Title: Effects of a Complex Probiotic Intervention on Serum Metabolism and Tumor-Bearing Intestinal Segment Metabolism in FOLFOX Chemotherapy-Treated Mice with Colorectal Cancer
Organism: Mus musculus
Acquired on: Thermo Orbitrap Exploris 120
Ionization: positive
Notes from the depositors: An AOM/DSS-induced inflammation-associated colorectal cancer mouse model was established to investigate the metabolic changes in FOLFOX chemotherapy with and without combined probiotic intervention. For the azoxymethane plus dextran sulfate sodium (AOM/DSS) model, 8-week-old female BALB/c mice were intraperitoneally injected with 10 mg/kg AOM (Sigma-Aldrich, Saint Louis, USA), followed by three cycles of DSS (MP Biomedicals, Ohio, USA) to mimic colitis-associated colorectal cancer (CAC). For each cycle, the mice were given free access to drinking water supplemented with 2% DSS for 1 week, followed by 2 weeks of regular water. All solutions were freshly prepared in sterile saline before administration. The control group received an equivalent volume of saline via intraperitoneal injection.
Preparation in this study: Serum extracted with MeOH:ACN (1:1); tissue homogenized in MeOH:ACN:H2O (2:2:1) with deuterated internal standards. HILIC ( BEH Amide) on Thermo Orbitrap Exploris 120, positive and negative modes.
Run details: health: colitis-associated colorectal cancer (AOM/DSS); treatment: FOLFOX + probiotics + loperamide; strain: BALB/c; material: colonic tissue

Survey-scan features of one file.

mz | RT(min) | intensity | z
156.102 | 3.86 | 7.1e5 | -
402.209 | 3.86 | 4.9e5 | -
245.149 | 3.86 | 4.5e5 | -
232.118 | 3.86 | 4.4e5 | -
352.055 | 3.86 | 4.4e5 | -
128.953 | 3.86 | 3.0e5 | -
389.215 | 3.86 | 3.0e5 | -
291.076 | 3.86 | 2.6e5 | -
615.321 | 3.86 | 2.4e5 | -
370.052 | 3.86 | 2.3e5 | -
130.159 | 3.86 | 2.3e5 | -
374.037 | 3.86 | 2.2e5 | -
219.097 | 3.87 | 2.8e6 | -
295.165 | 3.87 | 1.8e6 | 1
270.145 | 3.87 | 1.5e6 | 1
276.156 | 3.87 | 1.3e6 | -
330.073 | 3.87 | 1.2e6 | 1
158.092 | 3.87 | 8.9e5 | -
401.214 | 3.87 | 8.2e5 | -
348.070 | 3.87 | 7.8e5 | -
157.083 | 3.87 | 7.0e5 | -
589.356 | 3.87 | 6.5e5 | -
107.967 | 3.87 | 4.5e5 | -
172.072 | 3.87 | 2.9e5 | -
235.129 | 3.87 | 2.8e5 | -
241.080 | 3.87 | 2.7e5 | -
72.081 | 3.88 | 1.3e6 | -
150.112 | 3.88 | 1.0e6 | -
129.102 | 3.88 | 5.2e5 | -
310.087 | 3.88 | 2.5e5 | -
256.094 | 3.89 | 1.3e6 | 1
227.103 | 3.89 | 7.2e5 | -
200.032 | 3.89 | 7.0e5 | -
222.014 | 3.89 | 3.9e5 | -
285.156 | 3.89 | 3.8e5 | -
236.149 | 3.89 | 3.2e5 | -
144.927 | 3.89 | 3.0e5 | -
257.075 | 3.89 | 2.9e5 | -
124.024 | 3.89 | 2.2e5 | -
269.150 | 3.91 | 1.7e6 | -
235.092 | 3.91 | 1.5e6 | -
293.044 | 3.91 | 8.8e5 | -
324.181 | 3.91 | 5.9e5 | -
313.176 | 3.91 | 5.2e5 | -
78.956 | 3.91 | 2.2e5 | -
316.150 | 3.92 | 1.2e6 | -
298.101 | 3.92 | 9.7e5 | -
217.082 | 3.92 | 6.9e5 | -
140.002 | 3.92 | 6.2e5 | -
282.035 | 3.92 | 4.9e5 | -
389.178 | 3.92 | 4.7e5 | -
70.065 | 3.92 | 3.4e5 | -
346.047 | 3.92 | 2.8e5 | -
474.268 | 3.92 | 2.5e5 | -
302.146 | 3.92 | 2.5e5 | -
247.129 | 3.92 | 2.3e5 | -
241.129 | 3.93 | 2.2e6 | 1
243.109 | 3.93 | 2.2e6 | 1
343.234 | 3.93 | 6.8e5 | -
218.077 | 3.93 | 6.4e5 | -
272.124 | 3.93 | 6.2e5 | -
545.286 | 3.93 | 5.5e5 | 1
272.975 | 3.93 | 4.3e5 | -
221.077 | 3.93 | 3.9e5 | -
342.166 | 3.93 | 3.6e5 | -
334.172 | 3.93 | 3.2e5 | -
140.118 | 3.93 | 2.9e5 | -
598.306 | 3.93 | 2.7e5 | 2
371.193 | 3.93 | 2.6e5 | -
317.171 | 3.93 | 2.5e5 | -
246.037 | 3.93 | 2.2e5 | -
345.084 | 3.94 | 2.8e6 | 1
355.092 | 3.94 | 2.4e6 | -
249.119 | 3.94 | 2.0e6 | -
290.207 | 3.94 | 1.9e6 | 1
300.155 | 3.94 | 1.4e6 | 1
165.051 | 3.94 | 1.0e6 | -
377.074 | 3.94 | 9.5e5 | -
361.058 | 3.94 | 9.0e5 | -
231.108 | 3.94 | 7.7e5 | -
367.066 | 3.94 | 7.6e5 | -
157.080 | 3.94 | 6.5e5 | -
110.071 | 3.94 | 6.4e5 | -
203.150 | 3.94 | 6.3e5 | -
181.028 | 3.94 | 5.1e5 | -
286.140 | 3.94 | 5.0e5 | -
391.194 | 3.94 | 4.2e5 | -
214.120 | 3.94 | 3.8e5 | -
331.111 | 3.94 | 3.7e5 | -
244.140 | 3.94 | 3.7e5 | -
222.097 | 3.94 | 2.9e5 | -
212.092 | 3.94 | 2.9e5 | -
288.065 | 3.94 | 2.9e5 | -
344.052 | 3.94 | 2.5e5 | -
309.129 | 3.94 | 2.4e5 | -
377.215 | 3.94 | 2.4e5 | -
312.192 | 3.94 | 2.3e5 | -
177.033 | 3.95 | 2.1e6 | 1
430.704 | 3.95 | 1.1e6 | 2
302.135 | 3.95 | 8.6e5 | -
323.102 | 3.95 | 6.9e5 | -
343.209 | 3.95 | 6.6e5 | -
389.048 | 3.95 | 3.5e5 | -
302.985 | 3.95 | 3.3e5 | -
402.209 | 3.95 | 3.1e5 | -
210.133 | 3.95 | 2.9e5 | -
383.040 | 3.95 | 2.8e5 | -
222.133 | 3.95 | 2.4e5 | -
289.187 | 3.95 | 2.2e5 | -
231.097 | 3.96 | 2.2e6 | -
262.176 | 3.96 | 2.1e6 | -
303.177 | 3.96 | 1.1e6 | -
427.205 | 3.96 | 6.9e5 | -
285.145 | 3.96 | 4.7e5 | 1
329.171 | 3.96 | 4.2e5 | -
209.128 | 3.96 | 3.4e5 | -
411.224 | 3.96 | 2.5e5 | -
537.278 | 3.96 | 2.2e5 | -
205.082 | 3.98 | 1.8e6 | 1
227.114 | 3.98 | 9.8e5 | -
303.130 | 3.98 | 6.6e5 | -
347.204 | 3.98 | 6.5e5 | -
271.104 | 3.98 | 5.2e5 | -
300.059 | 3.98 | 3.8e5 | -
373.220 | 3.98 | 3.6e5 | -
343.186 | 3.98 | 2.7e5 | -
106.086 | 3.98 | 2.6e5 | -
288.130 | 3.98 | 2.2e5 | -
226.118 | 3.98 | 2.2e5 | -
262.103 | 3.99 | 3.1e6 | 1
266.160 | 3.99 | 2.6e6 | 1
274.103 | 3.99 | 2.1e6 | -
317.193 | 3.99 | 1.8e6 | 1
280.139 | 3.99 | 1.5e6 | 1
244.093 | 3.99 | 1.4e6 | -
367.198 | 3.99 | 9.7e5 | 1
284.085 | 3.99 | 9.0e5 | -
248.088 | 3.99 | 6.1e5 | -
306.129 | 3.99 | 5.2e5 | -
315.155 | 3.99 | 5.0e5 | -
374.203 | 3.99 | 4.9e5 | -
227.065 | 3.99 | 4.4e5 | -
403.230 | 3.99 | 4.0e5 | -
270.070 | 3.99 | 3.9e5 | -
275.135 | 3.99 | 3.5e5 | -
245.124 | 3.99 | 3.3e5 | -
166.086 | 3.99 | 3.1e5 | -
591.276 | 3.99 | 3.0e5 | 2
322.070 | 4.00 | 7.1e5 | -
146.980 | 4.00 | 6.5e5 | -
521.101 | 4.00 | 3.6e5 | -
142.938 | 4.01 | 1.4e6 | -
144.982 | 4.01 | 1.3e6 | -
565.138 | 4.01 | 1.1e6 | -
262.888 | 4.01 | 1.0e6 | -
128.070 | 4.01 | 9.3e5 | -
278.862 | 4.01 | 8.9e5 | -
158.912 | 4.01 | 7.5e5 | -
447.220 | 4.01 | 5.8e5 | -
257.932 | 4.01 | 2.9e5 | -
202.997 | 4.01 | 2.8e5 | -
294.836 | 4.01 | 2.8e5 | -
218.975 | 4.01 | 2.6e5 | -
382.837 | 4.01 | 2.4e5 | -
226.084 | 4.02 | 1.9e6 | 1
235.092 | 4.02 | 1.4e6 | -
259.113 | 4.02 | 1.3e6 | -
341.182 | 4.02 | 1.2e6 | 1
247.093 | 4.02 | 6.7e5 | -
164.045 | 4.02 | 4.3e5 | -
336.087 | 4.02 | 3.4e5 | -
398.811 | 4.02 | 3.1e5 | -
333.140 | 4.02 | 3.1e5 | -
276.119 | 4.03 | 2.6e6 | 1
116.070 | 4.03 | 2.0e6 | -
272.088 | 4.03 | 7.2e5 | -
164.920 | 4.03 | 6.5e5 | -
191.066 | 4.03 | 6.5e5 | -
381.115 | 4.03 | 5.9e5 | -
373.172 | 4.03 | 3.0e5 | -
231.134 | 4.03 | 2.4e5 | -
132.066 | 4.03 | 2.2e5 | -
433.205 | 4.05 | 6.8e5 | -
373.197 | 4.05 | 5.2e5 | -
180.894 | 4.05 | 4.5e5 | -
346.172 | 4.05 | 2.9e5 | -
332.156 | 4.05 | 2.7e5 | -
330.118 | 4.05 | 2.6e5 | -
418.205 | 4.05 | 2.5e5 | -
332.193 | 4.05 | 2.2e5 | -
246.156 | 4.06 | 2.8e6 | 1
289.162 | 4.06 | 2.6e6 | 1
276.192 | 4.06 | 2.5e6 | 1
262.151 | 4.06 | 2.1e6 | 1
430.193 | 4.06 | 1.2e6 | -
261.119 | 4.06 | 8.6e5 | -
285.119 | 4.06 | 7.6e5 | 1
276.167 | 4.06 | 6.9e5 | -
404.168 | 4.06 | 6.5e5 | -
363.187 | 4.06 | 6.1e5 | -
